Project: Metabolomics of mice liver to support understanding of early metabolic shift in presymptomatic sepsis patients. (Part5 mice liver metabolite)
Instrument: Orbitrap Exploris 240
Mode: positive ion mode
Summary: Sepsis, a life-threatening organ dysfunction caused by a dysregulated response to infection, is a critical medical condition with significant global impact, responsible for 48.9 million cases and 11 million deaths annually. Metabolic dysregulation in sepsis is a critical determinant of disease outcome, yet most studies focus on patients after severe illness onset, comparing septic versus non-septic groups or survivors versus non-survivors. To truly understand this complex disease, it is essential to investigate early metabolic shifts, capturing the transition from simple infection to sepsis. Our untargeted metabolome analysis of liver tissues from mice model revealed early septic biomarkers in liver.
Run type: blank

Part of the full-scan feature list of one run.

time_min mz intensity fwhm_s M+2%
12.38 129.091 6.1e4 5 -
12.40 385.379 1.6e5 7 -
12.40 103.050 7.6e4 20 -
12.40 369.240 7.6e4 4 -
12.40 296.899 7.2e4 47 -
12.41 438.379 3.1e5 7 -
12.41 289.274 2.9e5 7 -
12.41 113.096 7.1e4 51 -
12.41 129.055 7.0e4 5 -
12.41 517.778 6.6e4 4 -
12.41 632.277 5.9e4 12 -
12.41 119.085 5.9e4 11 -
12.41 472.780 5.8e4 16 -
12.42 439.379 2.3e5 28 -
12.42 480.374 1.2e5 28 -
12.42 397.272 7.3e4 16 -
12.42 218.211 6.1e4 9 -
12.42 199.133 5.9e4 7 -
12.42 143.107 5.6e4 5 -
12.42 88.039 5.6e4 11 -
12.43 377.326 1.3e5 9 -
12.43 230.183 7.9e4 24 -
12.43 127.075 7.4e4 16 -
12.43 282.204 5.3e4 9 -
12.44 554.429 2.3e5 8 -
12.44 394.353 2.1e5 8 -
12.44 427.303 2.0e5 7 -
12.44 474.416 1.1e5 32 -
12.44 649.304 9.1e4 49 -
12.44 414.431 7.8e4 11 -
12.44 279.232 7.3e4 20 -
12.44 287.269 5.7e4 11 -
12.44 684.563 5.6e4 5 -
12.44 211.095 5.2e4 7 -
12.45 333.300 2.3e5 10 -
12.45 350.327 2.0e5 9 -
12.45 125.032 7.5e4 12 -
12.45 305.247 6.7e4 4 -
12.45 181.987 6.5e4 7 -
12.45 139.075 6.4e4 8 -
12.45 67.054 6.1e4 9 -
12.45 237.221 5.3e4 6 -
12.46 631.392 6.7e4 16 -
12.46 187.096 6.4e4 14 -
12.47 477.302 7.7e4 4 -
12.47 448.350 6.4e4 7 -
12.47 168.102 5.4e4 12 -
12.48 479.371 3.7e5 32 -
12.48 348.275 2.7e5 6 -
12.48 287.149 7.5e4 9 -
12.48 225.185 6.6e4 16 -
12.48 253.946 6.5e4 7 -
12.48 452.395 6.1e4 7 -
12.48 73.969 5.5e4 6 -
12.49 495.345 8.9e4 12 -
12.49 469.329 7.3e4 5 -
12.49 684.203 6.2e4 9 -
12.49 136.990 6.1e4 14 -
12.49 328.012 5.6e4 9 -
12.49 246.178 5.4e4 16 -
12.49 700.428 5.1e4 7 -
12.51 154.123 6.7e4 19 -
12.51 88.022 6.4e4 10 -
12.52 510.400 2.2e5 8 -
12.52 297.083 8.1e4 6 -
12.52 369.384 7.3e4 35 -
12.52 496.421 6.1e4 7 -
12.52 716.437 5.8e4 3 -
12.52 163.075 5.6e4 5 -
12.52 319.284 5.3e4 5 -
12.53 533.340 7.0e4 5 -
12.53 193.970 6.0e4 12 -
12.53 89.964 5.8e4 12 -
12.53 551.346 5.7e4 7 -
12.53 177.112 5.3e4 8 -
12.54 564.359 8.4e4 51 -
12.54 467.301 7.7e4 18 -
12.54 153.127 6.3e4 5 -
12.54 595.372 6.1e4 18 -
12.55 121.101 9.0e4 90 -
12.55 760.581 8.2e4 13 -
12.55 197.154 7.7e4 117 -
12.55 244.227 7.1e4 9 -
12.55 268.227 6.6e4 5 -
12.55 288.290 6.3e4 7 -
12.55 503.799 6.1e4 6 -
12.55 143.107 6.0e4 12 -
12.56 491.309 7.6e4 20 -
12.56 365.303 6.1e4 14 -
12.57 343.296 7.4e4 13 -
12.57 200.165 6.6e4 12 -
12.57 207.159 6.4e4 20 -
12.57 331.889 6.1e4 4 -
12.58 528.768 6.1e4 16 -
12.58 148.977 5.5e4 3 -
12.59 103.075 7.1e4 13 -
12.59 184.133 6.2e4 5 -
12.59 150.112 6.0e4 5 -
12.59 291.195 5.9e4 5 -
12.60 716.552 1.2e5 12 -
12.60 246.862 7.7e4 72 -
12.60 142.086 5.5e4 5 -
12.61 543.842 7.4e4 7 -
12.61 197.117 6.4e4 8 -
12.61 123.055 5.4e4 9 -
12.63 113.096 6.9e4 20 -
12.63 213.160 6.2e4 18 -
12.63 158.118 6.1e4 7 -
12.63 215.126 5.7e4 10 -
12.65 601.374 7.3e4 18 -
12.65 556.442 6.6e4 16 -
12.65 566.551 5.8e4 7 -
12.65 225.185 5.4e4 3 -
12.66 184.144 4.9e4 5 -
12.67 672.526 2.2e5 12 -
12.67 144.065 9.2e4 47 -
12.67 591.496 6.6e4 10 -
12.67 337.932 6.5e4 17 -
12.68 319.284 6.3e4 17 -
12.69 804.489 8.2e4 16 -
12.69 229.143 7.2e4 16 -
12.69 245.051 6.2e4 10 -
12.70 521.829 8.6e4 45 -
12.70 491.309 7.3e4 18 -
12.70 760.464 7.2e4 11 -
12.70 97.101 7.1e4 55 -
12.70 587.868 6.9e4 7 -
12.70 448.350 6.2e4 7 -
12.70 125.107 6.2e4 5 -
12.70 282.204 6.1e4 9 -
12.70 207.138 5.8e4 6 -
12.70 175.036 5.6e4 7 -
12.70 431.777 5.6e4 3 -
12.70 422.311 5.3e4 9 -
12.71 628.499 3.5e5 8 -
12.71 402.358 6.8e4 12 -
12.71 89.964 6.3e4 5 -
12.72 291.195 6.0e4 8 -
12.72 206.988 5.2e4 7 -
12.73 573.359 6.6e4 7 -
12.73 470.812 6.5e4 14 -
12.73 256.300 5.3e4 8 -
12.73 285.206 5.2e4 5 -
12.75 584.473 3.6e5 12 -
12.75 415.211 7.3e4 38 -
12.75 172.170 6.2e4 9 -
12.75 257.267 5.7e4 5 -
12.75 253.946 5.7e4 3 -
12.76 361.222 7.7e4 22 -
12.76 279.232 7.3e4 43 -
12.76 127.112 7.1e4 24 -
12.76 269.211 6.6e4 33 -
12.76 331.889 6.3e4 6 -
12.76 158.117 5.7e4 5 -
12.77 546.488 1.1e5 37 -
12.77 287.149 7.0e4 11 -
12.77 365.303 6.7e4 16 -
12.77 440.869 6.2e4 11 -
12.77 218.211 5.5e4 11 -
12.78 139.075 7.4e4 35 -
12.78 326.147 6.6e4 13 -
12.78 193.122 6.5e4 7 -
12.78 309.241 5.6e4 6 -
12.78 299.162 4.9e4 7 -
12.79 215.126 6.9e4 14 -
12.79 187.133 6.5e4 9 -
12.80 540.447 4.2e5 13 -
12.80 285.221 1.2e5 7 -
12.80 103.075 6.9e4 5 -
12.80 233.175 6.3e4 7 -
12.80 440.267 5.3e4 4 -
12.81 84.044 7.8e4 105 -
12.81 144.102 7.4e4 20 -
12.81 246.178 6.8e4 14 -
12.81 701.560 6.8e4 9 -
12.81 103.050 6.7e4 22 -
12.81 609.881 6.2e4 11 -
12.81 448.350 5.7e4 4 -
12.81 608.386 5.7e4 5 -
12.81 177.956 5.6e4 5 -
12.81 193.970 5.6e4 14 -
12.81 308.280 5.4e4 3 -
12.81 104.071 5.2e4 7 -
12.82 517.778 7.0e4 21 -
12.82 245.051 6.6e4 13 -
12.82 185.154 6.5e4 6 -
12.82 143.107 5.4e4 5 -
12.83 625.588 7.3e4 11 -
12.83 481.891 6.1e4 18 -
12.83 243.195 6.0e4 9 -
12.83 272.258 5.4e4 3 -
12.84 600.698 9.0e4 66 -
12.84 315.134 8.6e4 63 -
12.84 153.127 6.8e4 42 -
12.84 472.780 6.7e4 12 -
12.84 213.160 6.6e4 33 -
12.84 123.055 5.6e4 5 -
12.86 445.120 1.2e5 6 -
12.86 434.852 8.3e4 79 -
12.86 494.173 8.3e4 5 -
